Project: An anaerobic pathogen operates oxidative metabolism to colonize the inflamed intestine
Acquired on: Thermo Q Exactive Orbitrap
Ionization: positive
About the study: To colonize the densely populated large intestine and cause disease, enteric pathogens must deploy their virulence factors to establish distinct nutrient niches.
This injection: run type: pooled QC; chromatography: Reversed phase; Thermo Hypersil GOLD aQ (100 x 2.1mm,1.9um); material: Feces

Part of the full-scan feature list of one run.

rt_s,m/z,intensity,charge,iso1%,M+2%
1255,112.0179,6.8e5,-,-,-
1256,74.0964,1.5e6,-,-,-
1256,87.0809,7.4e5,-,-,-
1257,92.0372,9.9e5,-,-,-
1257,546.4881,9.0e5,1,38,8
1258,80.0498,1.6e6,-,-,-
1259,118.0862,1.8e6,-,-,-
1259,84.0812,5.1e6,-,-,-
1260,118.0862,1.8e6,-,-,-
1261,99.0555,6.5e5,-,-,-
1262,118.0862,2.0e6,-,-,-
1262,102.0340,6.9e5,-,-,-
1263,84.0812,5.1e6,-,-,-
1264,92.0372,9.1e5,-,-,-
1264,83.0609,1.8e6,-,-,-
1264,74.0964,1.5e6,-,-,-
1265,92.0372,9.7e5,-,-,-
1266,112.0179,6.6e5,-,-,-
1266,74.0964,1.4e6,-,-,-
1266,87.0809,7.5e5,-,-,-
1266,90.5262,7.4e5,-,-,-
1267,102.0340,7.2e5,-,-,-
1268,83.0609,1.8e6,-,-,-
1269,118.0862,1.9e6,-,-,-
1269,102.0340,7.0e5,-,-,-
1270,87.0809,8.0e5,-,-,-
1270,111.0202,1.7e6,-,-,-
1271,92.0372,9.6e5,-,-,-
1273,118.0862,1.8e6,-,-,-
1273,111.0201,1.5e6,-,-,-
1273,92.0372,1.0e6,-,-,-
1274,90.5262,7.3e5,-,-,-
1274,92.0372,9.8e5,-,-,-
1275,118.0862,1.8e6,-,-,-
1275,87.0808,7.4e5,-,-,-
1275,111.0201,1.6e6,-,-,-
1275,74.0964,1.3e6,-,-,-
1275,83.0609,1.8e6,-,-,-
1276,92.0372,1.1e6,-,-,-
1276,83.0609,1.8e6,-,-,-
1276,80.0498,1.6e6,-,-,-
1278,83.0609,1.7e6,-,-,-
1278,102.0340,6.7e5,-,-,-
1278,112.0179,6.6e5,-,-,-
1279,111.0202,1.7e6,-,-,-
1280,90.5262,7.9e5,-,-,-
1280,80.0498,1.6e6,-,-,-
1281,118.0862,1.8e6,-,-,-
1282,80.0498,1.6e6,-,-,-
1283,92.0372,1.0e6,-,-,-
1284,83.0609,1.7e6,-,-,-
1286,87.0808,7.4e5,-,-,-
1286,90.5262,7.6e5,-,-,-
1286,111.0201,1.6e6,-,-,-
1286,112.0178,6.7e5,-,-,-
1287,92.0372,1.1e6,-,-,-
1287,90.5262,7.6e5,-,-,-
1288,111.0201,1.7e6,-,-,-
1288,80.0498,1.6e6,-,-,-
1288,118.0862,1.6e6,-,-,-
1289,84.0813,5.3e6,-,-,-
1289,111.0202,1.6e6,-,-,-
1290,90.5262,8.4e5,-,-,-
1290,112.0179,6.6e5,-,-,-
1290,118.0862,1.6e6,-,-,-
1291,87.0809,7.6e5,-,-,-
1292,80.0498,1.6e6,-,-,-
1292,83.0609,1.8e6,-,-,-
1292,118.0862,1.7e6,-,-,-
1292,92.0372,1.0e6,-,-,-
1293,84.0812,5.0e6,-,-,-
1295,118.0862,1.7e6,-,-,-
1295,80.0498,1.6e6,-,-,-
1295,87.0809,7.4e5,-,-,-
1296,83.0609,1.7e6,-,-,-
1297,92.0372,1.0e6,-,-,-
1297,90.5262,7.8e5,-,-,-
1298,102.0340,7.9e5,-,-,-
1298,112.0178,6.7e5,-,-,-
1299,92.0372,1.0e6,-,-,-
1300,87.0808,7.4e5,-,-,-
1300,90.5262,8.0e5,-,-,-
1301,83.0609,1.8e6,-,-,-
1301,111.0202,1.7e6,-,-,-
1301,92.0372,9.6e5,-,-,-
1303,112.0178,6.5e5,-,-,-
1303,118.0862,1.6e6,-,-,-
1303,74.0964,1.1e6,-,-,-
1303,111.0202,1.7e6,-,-,-
1303,92.0372,1.0e6,-,-,-
1303,102.0340,7.3e5,-,-,-
1304,83.0609,1.9e6,-,-,-
1304,90.5262,8.2e5,-,-,-
1304,87.0808,7.6e5,-,-,-
1305,74.0964,1.1e6,-,-,-
1305,99.0555,6.6e5,-,-,-
1306,80.0497,1.6e6,-,-,-
1307,74.0964,1.1e6,-,-,-
1307,118.0862,1.8e6,-,-,-
1307,80.0498,1.7e6,-,-,-
1307,87.0809,7.0e5,-,-,-
1309,83.0609,1.8e6,-,-,-
1309,102.0340,6.5e5,-,-,-
1310,92.0372,9.7e5,-,-,-
1310,87.0809,7.5e5,-,-,-
1311,92.0372,1.0e6,-,-,-
1311,90.5262,8.6e5,-,-,-
1311,87.0808,7.2e5,-,-,-
1312,92.0372,9.9e5,-,-,-
1312,83.0609,1.8e6,-,-,-
1312,80.0498,1.6e6,-,-,-
1312,102.0340,7.3e5,-,-,-
1313,111.0202,1.7e6,-,-,-
1313,112.0179,6.8e5,-,-,-
1314,83.0609,1.9e6,-,-,-
1314,80.0498,1.6e6,-,-,-
1314,90.5262,7.7e5,-,-,-
1315,74.0965,9.8e5,-,-,-
1315,87.0809,7.8e5,-,-,-
1316,118.0862,1.8e6,-,-,-
1316,102.0340,7.2e5,-,-,-
1318,118.0862,1.8e6,-,-,-
1318,83.0609,1.6e6,-,-,-
1318,111.0202,1.5e6,-,-,-
1319,118.0862,1.8e6,-,-,-
1319,80.0498,1.7e6,-,-,-
1320,90.5262,7.5e5,-,-,-
1320,84.0812,5.0e6,-,-,-
1322,87.0809,7.6e5,-,-,-
1322,111.0202,1.7e6,-,-,-
1322,112.0179,6.9e5,-,-,-
1323,90.5262,8.2e5,-,-,-
1324,102.0340,6.5e5,-,-,-
1326,111.0202,1.7e6,-,-,-
1327,83.0610,1.8e6,1,1,-
1327,118.0862,1.7e6,-,-,-
1328,92.0372,1.0e6,-,-,-
1328,83.0609,1.6e6,-,-,-
1329,87.0809,7.5e5,-,-,-
1330,118.0862,1.7e6,-,-,-
1332,102.0340,7.1e5,-,-,-
1332,112.0179,6.6e5,-,-,-
1335,118.0862,1.7e6,-,-,-
1336,80.0498,1.7e6,-,-,-
1337,87.0809,7.8e5,-,-,-
1337,83.0609,1.7e6,-,-,-
1338,90.5262,8.4e5,-,-,-
1338,83.0609,2.0e6,-,-,-
1338,111.0202,1.7e6,-,-,-
1338,102.0339,7.7e5,-,-,-
1338,112.0179,7.3e5,-,-,-
1338,80.0498,1.7e6,-,-,-
1338,92.0372,1.0e6,-,-,-
1339,431.3844,4.3e6,1,25,4
1339,228.1960,2.2e6,1,13,1
1339,118.0862,2.0e6,-,-,-
1339,408.3085,1.4e6,1,25,-
1339,226.1802,3.1e6,1,14,1
1341,83.0609,2.0e6,-,-,-
1341,99.0555,6.6e5,-,-,-
1341,102.0340,6.9e5,-,-,-
1341,118.0862,1.8e6,-,-,-
1341,80.0498,1.7e6,-,-,-
1346,90.5262,8.0e5,-,-,-
1347,87.0809,7.5e5,-,-,-
1349,83.0609,1.8e6,-,-,-
1349,111.0202,1.7e6,-,-,-
1349,118.0862,1.7e6,-,-,-
1349,102.0340,7.2e5,-,-,-
1349,112.0179,6.7e5,-,-,-
1349,92.0372,1.1e6,-,-,-
1350,87.0809,7.4e5,-,-,-
1351,102.0340,6.5e5,-,-,-
1352,80.0498,1.6e6,-,-,-
1352,112.0179,6.6e5,-,-,-
1352,102.0340,7.6e5,-,-,-
1352,92.0372,9.6e5,-,-,-
1353,87.0809,7.3e5,-,-,-
1354,112.0179,6.7e5,-,-,-
1355,80.0498,1.7e6,1,7,-
1355,112.0179,6.7e5,-,-,-
1356,90.5262,8.9e5,-,-,-
1356,87.0809,7.4e5,-,-,-
1356,99.5124,6.5e5,-,-,-
1357,92.0372,9.7e5,-,-,-
1357,83.0609,1.5e6,-,-,-
1359,90.5262,7.6e5,-,-,-
1360,83.0609,1.7e6,-,-,-
1361,111.0202,1.7e6,-,-,-
1361,118.0862,1.7e6,-,-,-
1361,92.0372,1.0e6,-,-,-
1361,112.0178,6.7e5,-,-,-
1362,90.5262,7.7e5,-,-,-
1364,83.0609,1.9e6,-,-,-
1364,118.0862,1.7e6,-,-,-
1364,102.0340,7.1e5,-,-,-
1364,111.0202,1.7e6,-,-,-
1364,87.0809,7.4e5,-,-,-
1366,554.1760,8.4e5,1,50,32
1367,118.0861,1.7e6,-,-,-
1367,92.0372,9.9e5,-,-,-
1368,431.3844,3.0e6,-,-,-
1368,118.0862,1.9e6,-,-,-
1368,408.3084,9.9e5,-,-,-
1368,80.0498,1.7e6,-,-,-
1369,228.1959,2.2e6,1,14,1
1369,111.0202,1.8e6,-,-,-
1369,226.1802,1.8e6,1,15,1
1369,244.1908,1.3e6,1,14,-
1369,87.0809,7.8e5,-,-,-
1369,432.3878,7.6e5,1,14,-
1369,99.0555,7.2e5,-,-,-
1369,112.0179,6.9e5,-,-,-
1370,118.0862,1.8e6,-,-,-
1371,83.0609,1.9e6,-,-,-
1372,102.0340,7.0e5,-,-,-
1373,84.0813,4.7e6,-,-,-
1374,87.0808,7.2e5,-,-,-
1374,112.0179,6.5e5,-,-,-
1375,92.0372,1.0e6,-,-,-
1375,112.0178,7.2e5,-,-,-
1376,111.0202,1.8e6,-,-,-
1376,102.0340,7.0e5,-,-,-
1377,80.0498,1.6e6,-,-,-
1377,118.0862,2.1e6,-,-,-
1377,162.0762,1.2e6,1,7,-
1378,83.0609,1.8e6,-,-,-
1379,99.0555,6.6e5,-,-,-
1379,92.0372,9.2e5,-,-,-
1381,80.0499,1.5e6,-,-,-
1381,87.0809,6.6e5,-,-,-
1381,83.0609,1.6e6,-,-,-
1381,99.0555,6.8e5,-,-,-
1383,90.5262,7.3e5,-,-,-
1383,83.0609,1.8e6,-,-,-
1383,99.0555,6.7e5,-,-,-
1384,87.0809,6.9e5,-,-,-
1385,83.0609,1.8e6,1,1,-
1385,111.0202,1.7e6,-,-,-
1385,80.0498,1.7e6,-,-,-
1385,92.0372,9.6e5,-,-,-
1385,112.0179,6.5e5,-,-,-
1386,87.0809,7.3e5,-,-,-
1387,83.0609,1.6e6,-,-,-
1389,111.0202,1.7e6,-,-,-
1389,84.0812,5.1e6,-,-,-
1389,118.0862,1.8e6,-,-,-
1389,99.0555,6.6e5,-,-,-
1391,80.0498,1.6e6,-,-,-
1391,87.0808,6.7e5,-,-,-
1391,92.0372,9.3e5,-,-,-
1392,83.0609,1.3e6,-,-,-
1393,118.0862,1.8e6,-,-,-
1394,90.5262,7.6e5,-,-,-
1395,83.0609,1.8e6,-,-,-
1396,90.5262,8.3e5,-,-,-
1397,118.0862,1.7e6,-,-,-
1398,83.0609,1.7e6,-,-,-
1398,87.0808,7.5e5,-,-,-
1399,112.0179,6.7e5,-,-,-
1399,111.0202,1.6e6,-,-,-
1399,92.0372,9.8e5,-,-,-
1399,90.5262,9.4e5,-,-,-
1399,102.0340,8.0e5,-,-,-
1399,99.0555,6.7e5,-,-,-
1400,118.0862,1.7e6,-,-,-
1401,92.0372,9.5e5,-,-,-
1402,90.5262,1.0e6,-,-,-
1402,111.0201,1.6e6,-,-,-
1402,84.0813,4.8e6,1,6,-
1403,90.5262,1.1e6,-,-,-
1403,87.0808,6.9e5,-,-,-
1405,111.0201,1.7e6,-,-,-
1405,80.0498,1.6e6,-,-,-
1405,90.5262,1.1e6,-,-,-
1405,92.0372,1.0e6,-,-,-
1406,111.0202,1.7e6,-,-,-
1406,92.0372,1.1e6,-,-,-
1406,112.0178,7.1e5,-,-,-
1407,87.0808,7.5e5,-,-,-
1408,87.0808,7.4e5,-,-,-
1408,112.0179,6.8e5,-,-,-
1408,90.5262,1.3e6,-,-,-
1408,92.0372,1.0e6,-,-,-
1408,99.5124,6.5e5,-,-,-
1408,83.0610,1.4e6,-,-,-
1408,81.5211,7.0e5,-,-,-
1409,102.0340,1.1e6,-,-,-
1410,118.0862,1.7e6,-,-,-
1411,87.0809,7.2e5,-,-,-
1412,92.0372,9.7e5,-,-,-
1412,111.0202,1.6e6,-,-,-
1412,112.0179,6.6e5,-,-,-
1413,80.0499,1.6e6,1,8,-
1413,118.0862,1.7e6,-,-,-
1413,102.0340,1.2e6,-,-,-
1413,112.0179,6.6e5,-,-,-
1414,80.0498,1.6e6,1,7,-
1415,84.0813,4.7e6,1,7,-
1415,87.0809,7.4e5,-,-,-
1415,90.5262,1.4e6,-,-,-
1416,83.0609,2.1e6,1,6,-
1416,80.0498,1.7e6,-,-,-
1416,112.0179,7.6e5,-,-,-
1417,338.3416,4.7e6,1,24,-
1417,92.0372,1.1e6,-,-,-
1417,87.0809,7.9e5,-,-,-
1417,111.0202,1.8e6,-,-,-
1417,102.0340,1.3e6,-,-,-
1419,167.0129,6.8e5,1,6,-
1419,81.5211,8.2e5,-,-,-
1419,99.0555,7.7e5,-,-,-
1421,118.0862,1.8e6,-,-,-
1422,111.0202,1.5e6,-,-,-
1422,90.5262,1.2e6,-,-,-
1423,90.5262,1.3e6,-,-,-
1425,111.0202,1.6e6,-,-,-
1425,80.0498,1.4e6,-,-,-
1425,102.0340,1.1e6,-,-,-
1425,92.0372,1.0e6,-,-,-
1425,81.5211,7.0e5,-,-,-
1425,83.0609,1.9e6,-,-,-
1425,87.0809,7.8e5,-,-,-
1426,102.0340,1.0e6,-,-,-
1428,87.0808,7.4e5,-,-,-
1428,99.0555,6.9e5,-,-,-
1431,90.5262,1.1e6,-,-,-
1432,87.0808,7.9e5,-,-,-
1432,110.0199,7.3e5,-,-,-
1433,99.0555,6.6e5,-,-,-
1434,83.0609,1.8e6,-,-,-
1434,80.0498,1.3e6,-,-,-
1434,92.0372,9.7e5,-,-,-
1437,118.0862,2.0e6,-,-,-
1437,99.0554,7.1e5,-,-,-
1437,102.0341,6.6e5,-,-,-
1438,110.0200,9.1e5,-,-,-
1438,80.0498,1.2e6,-,-,-
1438,83.0609,1.8e6,-,-,-
1439,87.0808,7.2e5,-,-,-
1440,118.0861,1.8e6,-,-,-
1441,90.5262,1.1e6,-,-,-
1441,87.0809,7.3e5,-,-,-
1442,98.5122,8.7e5,-,-,-
1442,118.0862,2.1e6,-,-,-
1442,83.0609,1.8e6,-,-,-
1442,111.0202,1.2e6,-,-,-
1443,110.0200,1.3e6,-,-,-
1445,118.0862,2.1e6,-,-,-
1446,83.0609,1.6e6,-,-,-
1446,90.5262,9.9e5,-,-,-
1446,99.0555,7.1e5,1,5,-
1447,118.0862,2.0e6,-,-,-
1448,90.5262,9.2e5,-,-,-
1448,92.0372,8.7e5,-,-,-
1449,80.0498,1.0e6,-,-,-
1449,87.0808,7.2e5,-,-,-
1449,118.0861,2.0e6,-,-,-
1450,90.5262,9.1e5,-,-,-
1450,83.0609,1.7e6,-,-,-
1450,102.0339,7.6e5,-,-,-
1451,92.0372,9.1e5,-,-,-
1451,99.0555,6.5e5,-,-,-
1452,90.5262,9.4e5,-,-,-
1453,80.0498,9.8e5,-,-,-
1455,92.0372,8.7e5,-,-,-
1456,83.0609,1.7e6,-,-,-
1456,90.5262,9.5e5,-,-,-
1456,111.0201,8.1e5,-,-,-
1457,118.0862,2.1e6,-,-,-
1459,80.0498,9.6e5,-,-,-
1460,90.5262,9.5e5,-,-,-
1460,118.0862,1.9e6,-,-,-
1460,110.0200,1.6e6,-,-,-
1460,92.0372,7.7e5,-,-,-
1461,83.0609,1.8e6,-,-,-
1462,83.0609,1.6e6,-,-,-
1462,92.0372,7.5e5,-,-,-
1462,89.5071,6.7e5,-,-,-
1463,89.5071,7.1e5,-,-,-
1463,80.0498,9.3e5,-,-,-
1464,118.0862,2.1e6,-,-,-
1464,158.0029,6.5e5,-,-,-
1464,113.9637,7.6e5,-,-,-
1464,89.5071,6.9e5,-,-,-
1465,92.0372,8.0e5,-,-,-
1465,118.0861,2.1e6,-,-,-
1465,90.5262,9.1e5,-,-,-
1466,90.5261,9.1e5,-,-,-
1466,89.5070,7.5e5,-,-,-
1469,90.5262,9.0e5,-,-,-
1469,92.0372,7.2e5,-,-,-
1470,110.0199,1.9e6,-,-,-
1470,83.0608,1.8e6,-,-,-
1470,99.0555,6.8e5,-,-,-
1471,158.0029,6.9e5,-,-,-
1471,80.0498,8.1e5,-,-,-
1471,113.9636,8.7e5,-,-,-
1473,92.0372,6.8e5,-,-,-
1474,90.5262,9.3e5,-,-,-
